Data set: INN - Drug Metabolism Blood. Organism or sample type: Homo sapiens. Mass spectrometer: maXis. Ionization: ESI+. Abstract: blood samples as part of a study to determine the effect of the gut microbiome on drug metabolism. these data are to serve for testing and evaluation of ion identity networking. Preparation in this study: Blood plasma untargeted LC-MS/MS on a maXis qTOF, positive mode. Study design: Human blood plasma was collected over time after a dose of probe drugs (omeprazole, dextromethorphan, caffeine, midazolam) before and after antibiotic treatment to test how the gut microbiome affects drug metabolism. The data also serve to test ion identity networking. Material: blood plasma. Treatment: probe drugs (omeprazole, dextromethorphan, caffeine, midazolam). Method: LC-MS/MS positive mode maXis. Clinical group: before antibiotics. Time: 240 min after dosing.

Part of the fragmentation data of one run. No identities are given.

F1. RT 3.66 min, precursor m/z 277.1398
     peak_mz        I (%)
    123.0406            7
    149.0179           12
    170.9535            6
    176.8078            6
    208.9581            7
    210.0350            6
    213.9918            7
    266.0868           10
    266.9388            8
    275.2720           14
    277.1400          100

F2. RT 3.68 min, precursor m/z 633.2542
     peak_mz        I (%)
     83.0163            6
    190.0811            8
    207.1101            6
    282.8997            8
    285.1258            6
    299.1390           34
    300.1352            9
    324.9086            6
    427.1465            7
    465.2355            6
    529.8906            6
    572.1921            5
    606.9055            6
    633.2515          100

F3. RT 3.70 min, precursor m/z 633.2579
     peak_mz        I (%)
    172.0655            3
    240.1421            4
    283.1006            6
    298.1400            4
    299.1348           53
    300.1083            6
    301.1246            6
    303.1287            3
    315.1357            4
    327.1296            8
    429.1609           15
    522.7905            4
    528.9745            4
    633.2553          100

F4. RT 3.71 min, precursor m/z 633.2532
     peak_mz        I (%)
    271.0993           10
    299.1367           20
    312.2142            8
    327.1292            8
    354.1338           10
    382.9593            8
    427.1480           11
    428.1503            8
    429.1564           16
    444.8497            8
    499.4440            9
    543.0114           14
    567.9453            8
    633.2582          100

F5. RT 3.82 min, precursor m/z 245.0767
     peak_mz        I (%)
    163.0728            6
    179.0274            8
    203.1326            7
    245.0780          100

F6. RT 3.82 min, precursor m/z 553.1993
     peak_mz        I (%)
    135.0022            7
    145.0730            9
    220.9988           10
    377.1695           25
    378.1708           15
    387.0999            6
    407.6934            6
    453.1641            7
    458.2055            9
    472.9748            7
    487.1849           11
    495.8844            7
    507.2069           14
    553.2056          100

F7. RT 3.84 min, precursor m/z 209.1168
     peak_mz        I (%)
     84.9568            7
     99.0778           10
    137.0601           10
    139.0351            9
    148.9867           11
    153.0541           17
    209.1144          100

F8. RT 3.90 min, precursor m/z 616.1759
     peak_mz        I (%)
    334.8133            9
    350.9391           10
    354.8024            9
    450.9897           10
    458.1140           10
    477.9778           10
    497.1243           10
    543.1442            9
    557.1593           13
    558.1535           11
    591.0743            9
    614.1738           14
    614.2014           11
    616.1808          100

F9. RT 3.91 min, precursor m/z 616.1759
     peak_mz        I (%)
    229.9512            2
    480.2118            4
    498.1535            6
    518.1106            2
    530.1122            2
    541.3788            2
    555.1613            3
    556.1708            2
    557.1563           14
    558.1662            2
    559.2001            2
    575.1478            2
    614.1805           10
    616.1762          100

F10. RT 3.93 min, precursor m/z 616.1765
     peak_mz        I (%)
    351.9630            1
    475.9902            2
    498.1502            9
    499.1515            2
    539.1712            1
    540.0148            2
    555.1617            2
    557.1642           14
    558.1659            7
    559.1668            2
    597.8805            1
    599.2463            1
    614.1872            7
    616.1756          100

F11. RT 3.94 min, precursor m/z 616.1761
     peak_mz        I (%)
    235.0312            1
    362.8665            1
    416.9591            1
    497.1722            1
    498.1496            8
    499.1594            2
    514.9406            1
    555.1623            1
    556.1602            1
    557.1635           18
    558.1619            5
    559.1710            1
    614.1833            5
    616.1774          100

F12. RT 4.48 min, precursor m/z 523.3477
     peak_mz        I (%)
    104.1102           13
    105.0901           11
    184.0695          100
    185.0724           20
    189.1678           10
    214.1666           11
    261.0006           12
    280.0980           13
    307.7395           13
    339.2975           11
    340.2878           11
    461.2825           11
    521.3329           29
    521.3719           11

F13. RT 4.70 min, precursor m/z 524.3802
     peak_mz        I (%)
    104.1081           15
    184.0712          100
    209.0865            5
    214.0524            5
    282.8654            5
    399.7194            7
    408.2239            5
    443.2077            5
    447.2855            7
    479.9269            6
    487.3669            5
    497.7858            5
    506.3673            5
    507.3697            5

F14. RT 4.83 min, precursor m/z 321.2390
     peak_mz        I (%)
    124.1164            6
    147.8598            5
    181.0513            4
    186.8920            6
    237.8467            6
    254.1378            7
    298.8821           12
    307.1800            5
    311.2147            8
    319.2201           12
    321.2374          100

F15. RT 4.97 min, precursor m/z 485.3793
     peak_mz        I (%)
    133.0608           71
    145.0994           81
    169.1201          100
    187.1553           61
    198.9986           63
    321.2312           64
    403.3550           93
    407.3440           63
    431.3389           95
    434.7624           85
    447.3418           78
    450.2901           75
    465.3578           66
    471.3159           63

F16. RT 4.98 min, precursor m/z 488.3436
     peak_mz        I (%)
    143.0845           71
    192.9792           62
    235.2415           69
    247.1488           65
    278.2166           64
    292.2393           67
    372.0642           62
    405.3786           76
    409.1685           78
    421.3671           78
    447.2306           82
    448.6620           67
    485.3548           67
    486.3488          100

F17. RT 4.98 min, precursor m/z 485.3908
     peak_mz        I (%)
    151.1066           76
    171.1152           41
    184.8811           39
    193.1577           49
    319.2609          100
    337.2717           54
    357.2354           54
    375.1602           41
    404.3651           42
    405.3559           47
    411.3221           45
    413.3431           99
    451.2722           40
    465.3748           42

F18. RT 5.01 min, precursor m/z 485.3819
     peak_mz        I (%)
    151.1438           41
    171.1399           50
    193.1578           44
    260.1682           43
    277.2131           42
    299.2556           58
    317.2094           46
    319.2661           45
    405.3343           45
    413.3435          100
    431.3539           98
    432.3521           72
    449.3607           77
    482.3597           81

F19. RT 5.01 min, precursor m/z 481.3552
     peak_mz        I (%)
     99.0795            7
    245.2261            7
    247.1652            7
    264.8882            7
    285.2178            8
    319.2213            9
    339.2124           12
    339.2477           25
    413.3347           10
    423.3426           12
    445.3259           11
    465.3640            8
    479.3778           16
    481.3505          100

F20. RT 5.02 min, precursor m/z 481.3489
     peak_mz        I (%)
    181.8904           10
    263.2326            6
    266.1828            8
    299.2594            9
    339.2520           29
    347.1887            6
    349.2770            6
    425.3376            7
    429.3311            7
    447.3466            8
    465.3571           11
    467.3600            8
    479.3430           18
    481.3470          100

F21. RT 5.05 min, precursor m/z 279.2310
     peak_mz        I (%)
     80.9507           40
     81.0693           93
     95.0833          100
    109.1007           91
    123.0811           40
    123.1192           78
    125.1029           45
    141.1246           50
    149.1318           60
    161.1264           62
    195.1370           42
    243.2067           38
    261.2235           49
    263.2363           45

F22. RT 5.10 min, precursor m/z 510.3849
     peak_mz        I (%)
    153.0532           14
    335.2534           14
    339.2544           14
    340.2461           17
    341.3081           14
    343.2728           14
    357.2637           14
    473.3726           19
    474.3684           13
    493.4047           22
    494.4014           14
    507.3626           47
    508.3664           46
    510.3856          100

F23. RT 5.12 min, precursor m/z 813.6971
     peak_mz        I (%)
     86.0961            3
    184.0716          100
    185.0738            4
    206.8939            3
    269.9148            2
    275.2694            3
    437.2022            2
    456.7229            2
    487.2632            2
    489.3713            4
    573.2744            2
    795.9210            2
    809.6586            3
    810.6606            3

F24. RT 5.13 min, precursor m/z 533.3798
     peak_mz        I (%)
    249.1868           13
    311.2336           20
    329.2591           14
    339.2441           22
    383.2990           21
    428.7236           14
    436.4311           15
    499.3819           15
    501.3989           15
    515.3716           32
    530.3403           18
    531.3658          100
    531.8132           13
    533.3792           90

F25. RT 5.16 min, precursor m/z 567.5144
     peak_mz        I (%)
    275.2780           12
    281.2897           14
    282.2784           12
    299.3129            9
    310.3053           12
    313.2871           11
    434.3704           10
    479.3076            9
    509.2194           10
    519.3171            9
    529.3655           11
    542.3002           12
    565.5613           15
    567.5207          100

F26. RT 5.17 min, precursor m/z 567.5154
     peak_mz        I (%)
    158.9781           18
    198.1854           17
    211.1628           14
    282.2728           20
    297.2222           24
    299.3127           16
    327.3388           22
    525.2759           18
    526.9155           14
    543.3204           19
    545.4232           17
    565.4216           14
    565.5669           29
    567.5122          100

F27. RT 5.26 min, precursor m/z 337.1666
     peak_mz        I (%)
    170.9948           12
    177.0006           14
    185.0030           12
    198.9986           13
    199.0201           10
    211.0239           12
    213.0158            8
    213.0367           10
    225.0373           24
    238.0459           13
    241.0469           11
    321.3152           11
    335.1555           38
    337.1686          100

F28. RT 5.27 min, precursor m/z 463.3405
     peak_mz        I (%)
    173.1196           17
    183.0967           85
    191.1421           11
    209.1112            9
    219.1359           11
    239.1610           17
    247.1678           18
    303.2279           14
    325.2780            9
    413.3326           11
    431.3514           19
    448.3601           12
    461.3117           18
    463.3414          100

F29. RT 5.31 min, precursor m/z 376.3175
     peak_mz        I (%)
     87.0922            4
     90.9744            4
    189.1024            6
    223.0930            4
    237.0396            5
    268.0981            5
    275.2373            5
    278.9935            6
    345.2614            8
    361.2934            6
    376.3158          100

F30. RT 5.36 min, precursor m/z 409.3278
     peak_mz        I (%)
    184.0706            7
    184.8861           12
    245.2217            8
    293.2415           15
    305.2455            9
    327.2323           10
    342.2718           13
    361.2944           10
    363.2380            7
    364.1927            9
    389.3465           10
    393.3040           12
    407.2811            8
    409.3312          100

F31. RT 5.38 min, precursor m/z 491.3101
     peak_mz        I (%)
    205.1506            8
    235.1283            8
    235.1807            8
    239.1825            8
    268.1431           10
    299.2080            9
    315.2297            8
    317.2371           12
    349.2274            9
    365.2733            9
    439.3582           13
    475.3738           12
    489.3545          100
    491.3117           82

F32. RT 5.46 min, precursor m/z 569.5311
     peak_mz        I (%)
    245.2225            9
    282.2782            9
    310.3061           11
    403.3378           10
    517.4468            9
    518.3622            9
    531.4415           24
    535.3248           18
    549.4489           24
    550.4504            9
    551.5280           17
    566.4196           11
    567.3971           23
    569.5318          100

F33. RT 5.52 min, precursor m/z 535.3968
     peak_mz        I (%)
    131.0830            9
    253.1380           11
    255.1549           79
    255.8329            9
    256.1528           21
    277.2092           24
    295.2263           10
    307.1866            9
    391.3550            9
    532.3831           12
    533.3090            9
    533.3848           38
    533.4570           14
    535.3939          100

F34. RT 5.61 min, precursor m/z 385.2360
     peak_mz        I (%)
     77.0957            7
    184.0711           10
    220.2146            8
    237.1075            9
    237.2198            8
    307.2585            7
    323.3005           14
    324.1776            7
    324.3222            7
    338.3436           16
    339.3214            9
    344.8367            9
    383.2216            9
    385.2339          100

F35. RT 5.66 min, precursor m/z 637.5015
     peak_mz        I (%)
    121.0985            6
    209.1122            8
    267.1113            7
    268.0558            7
    299.2578            7
    354.2374            7
    395.0926            8
    425.1251            7
    614.3179            7
    616.7126            7
    634.4723           24
    635.3935           16
    635.4879           17
    637.5062          100

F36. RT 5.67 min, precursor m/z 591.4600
     peak_mz        I (%)
    185.1168           15
    279.2330           13
    339.2503           15
    389.3409           11
    391.3571           14
    403.3594           16
    435.3531           12
    557.4589           13
    559.4730           15
    575.4711           21
    577.4914           24
    588.5541           27
    589.4461           37
    591.4594          100

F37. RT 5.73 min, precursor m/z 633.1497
     peak_mz        I (%)
    208.0334            5
    225.0338            4
    225.0594            3
    300.0587            4
    356.0669            8
    371.1003            8
    372.0910            4
    373.1006            5
    576.4849            3
    591.2333            3
    631.3888            4
    631.4444            7
    631.4871            6
    633.1512          100

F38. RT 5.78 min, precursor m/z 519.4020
     peak_mz        I (%)
    135.1156            5
    237.1431           21
    237.1815            8
    239.1584          100
    239.2089            5
    240.1662            9
    247.1687            5
    293.2004            6
    303.2235           14
    321.2391            5
    377.2646           18
    516.3841            6
    517.3959           32
    519.4037           92

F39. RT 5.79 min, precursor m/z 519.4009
     peak_mz        I (%)
    237.1460            3
    239.1612          100
    240.1636            8
    287.2010            3
    303.2259           12
    304.2274            4
    321.2408            3
    349.3138            3
    391.3632            4
    467.3823            3
    501.4355            3
    517.3804            5
    517.4373            3
    519.4028           68

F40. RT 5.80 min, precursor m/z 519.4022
     peak_mz        I (%)
    201.1611            4
    237.1608            5
    238.1433            4
    239.1604          100
    240.1645           18
    241.1741            5
    303.2292           10
    304.2241            3
    353.2885            3
    469.4069            4
    503.4077            6
    505.4385            5
    517.3908           15
    519.4017           72

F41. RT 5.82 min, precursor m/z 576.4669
     peak_mz        I (%)
    133.1018           35
    139.1092           41
    209.1524           27
    279.2308           71
    389.3396           41
    391.3541           33
    403.3628           60
    475.3831           29
    539.4394           34
    557.4580          100
    559.4736           52
    560.4588           28
    573.4441           75
    574.4485           33

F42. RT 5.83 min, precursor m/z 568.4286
     peak_mz        I (%)
    119.0837           16
    143.0814           16
    157.1021           20
    199.1431           20
    202.1649           17
    265.1972           17
    284.2928           17
    299.2515           16
    338.2574           23
    429.2994           16
    476.3661           34
    565.5648           24
    566.4117           16
    568.4337          100

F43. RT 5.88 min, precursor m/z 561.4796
     peak_mz        I (%)
     83.0851           17
     97.0977           15
    195.0959           15
    217.1955           22
    280.1483           14
    280.2318           13
    307.1077           13
    443.3111           13
    503.3329           13
    520.3260           13
    525.4654           14
    545.4247           15
    559.4744          100
    561.4872           64

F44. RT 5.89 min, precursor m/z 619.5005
     peak_mz        I (%)
    337.2318            9
    338.2396            3
    339.2467           14
    393.9595            2
    413.9710            3
    477.9853            2
    539.7289            2
    540.0074            8
    558.0123            4
    599.3984            2
    616.2691            2
    616.4514            4
    617.4738          100

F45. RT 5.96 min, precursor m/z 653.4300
     peak_mz        I (%)
    166.0893            8
    281.2477            9
    371.1716           12
    373.1841           17
    374.1901           10
    375.1880           11
    389.1815           13
    391.1993          100
    392.2036           23
    393.1916           34
    395.1886            8
    619.4308           13
    650.5032            9
    653.4282           36

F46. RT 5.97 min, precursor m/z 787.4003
     peak_mz        I (%)
    184.0712           71
    185.0756           11
    209.0765            6
    339.2477           15
    455.3483            4
    615.4498            5
    617.4731           24
    619.4909          100
    620.4954           33
    621.4906            5
    642.4628            4
    784.1815            4
    785.2891            4
    785.6835            4

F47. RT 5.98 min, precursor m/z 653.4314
     peak_mz        I (%)
    179.1463            8
    195.0259            9
    215.0544            8
    264.0227            9
    281.2486            8
    371.1720           15
    373.1824           34
    375.1750           17
    389.1965           10
    391.1960          100
    392.2032           20
    393.1917           38
    651.4225           10
    653.4338           41

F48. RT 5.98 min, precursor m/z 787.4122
     peak_mz        I (%)
    184.0715          100
    337.2343            5
    339.2430            8
    399.2087            3
    525.6106            3
    560.5138            4
    617.4784           15
    618.4758            5
    619.4908           84
    620.4455            6
    620.4986           36
    621.4991           13
    641.4657            4
    663.4590            4

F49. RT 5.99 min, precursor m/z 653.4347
     peak_mz        I (%)
    203.0091           13
    254.1147           11
    299.2517           11
    371.1711           22
    373.1853           33
    387.1726           12
    391.1960          100
    392.2065           15
    393.1950           38
    485.3648           11
    548.4738           11
    619.4292           15
    651.4081           13
    653.4355           51

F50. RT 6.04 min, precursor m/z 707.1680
     peak_mz        I (%)
    267.0046            4
    282.0584            6
    290.8450            4
    301.0775            4
    313.1758            4
    343.0107            5
    355.0772            4
    371.1041            4
    372.1044            8
    395.0252            4
    429.0903            5
    445.1270            4
    704.4255            4
    707.1699          100

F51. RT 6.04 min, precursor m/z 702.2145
     peak_mz        I (%)
    223.0627           50
    281.0542           20
    285.0140           22
    297.0802           40
    355.0726           84
    356.0704           35
    359.0278           87
    371.0986          100
    372.1016           38
    430.0931           22
    445.1297           31
    446.1234           63
    663.4499           34
    664.4688           34

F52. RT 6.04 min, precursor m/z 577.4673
     peak_mz        I (%)
    171.0992           22
    195.1354           20
    237.2148           21
    279.2291           26
    391.3572           34
    541.4641           25
    542.4660           32
    557.4542           28
    559.4694          100
    560.4767           46
    561.4762           33
    574.4468           21
    574.4949           24
    575.4561           20

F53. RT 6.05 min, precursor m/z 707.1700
     peak_mz        I (%)
     82.9441            2
    224.0603            2
    299.0636            3
    355.0698            3
    357.0667            4
    371.1010            4
    373.0939            3
    375.0685            2
    431.0796            4
    445.1064            3
    446.1302            3
    447.1183            3
    521.1357            2
    707.1707          100

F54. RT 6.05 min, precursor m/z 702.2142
     peak_mz        I (%)
    223.0598           38
    224.0625           22
    281.0486           30
    297.0838           26
    299.0566           30
    355.0674          100
    356.0674           23
    359.0295           23
    371.1010           87
    372.1015           44
    429.0889           30
    445.1180           30
    447.1225           30
    663.4446           24

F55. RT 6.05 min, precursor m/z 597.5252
     peak_mz        I (%)
    123.1208           31
    155.1047           31
    157.1209           29
    165.1223           33
    171.1003           28
    181.1604           30
    185.1212           37
    245.2239           31
    279.2337           59
    299.2580           55
    559.4706           41
    561.4863           80
    579.4941          100
    595.4769           33

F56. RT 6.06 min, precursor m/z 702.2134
     peak_mz        I (%)
    223.0610           39
    225.0458           21
    281.0498           26
    297.0794           27
    355.0683          100
    359.0205           24
    371.1015           86
    372.1073           29
    429.0885           23
    430.0916           27
    445.1257           44
    446.1144           38
    559.5060           32
    663.4354           29

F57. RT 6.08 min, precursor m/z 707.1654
     peak_mz        I (%)
    114.0664            4
    149.0422            4
    256.9325            5
    277.0915            4
    355.0721           13
    517.7369            4
    542.9421            4
    580.4380            6
    623.9144            4
    663.4482            4
    703.3589            5
    703.4540            4
    705.4912            8
    707.1705          100

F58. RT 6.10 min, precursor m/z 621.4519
     peak_mz        I (%)
    227.9250            5
    289.9446            8
    311.9448            4
    339.2517           41
    340.2599           11
    349.9582            4
    475.9975            7
    477.9967            8
    540.0063           11
    558.0182            7
    603.4393            4
    618.4781           14
    619.4224            8
    619.4918          100

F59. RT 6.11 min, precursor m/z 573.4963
     peak_mz        I (%)
    109.1032           12
    263.2016           12
    279.2257           17
    337.1750           12
    339.1989           12
    375.1969           12
    383.3269           13
    404.3618           11
    419.3857           12
    541.4583           12
    557.4549           21
    559.4637           20
    571.3820           16
    573.5010          100

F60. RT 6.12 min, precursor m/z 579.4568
     peak_mz        I (%)
    123.1148           13
    299.3114           13
    306.1370           13
    405.3730           20
    449.3572           22
    527.4779           17
    543.4731           29
    559.4680          100
    561.4753           26
    562.4866           14
    563.4829           16
    577.4540           32
    577.4935           23
    579.4552           65
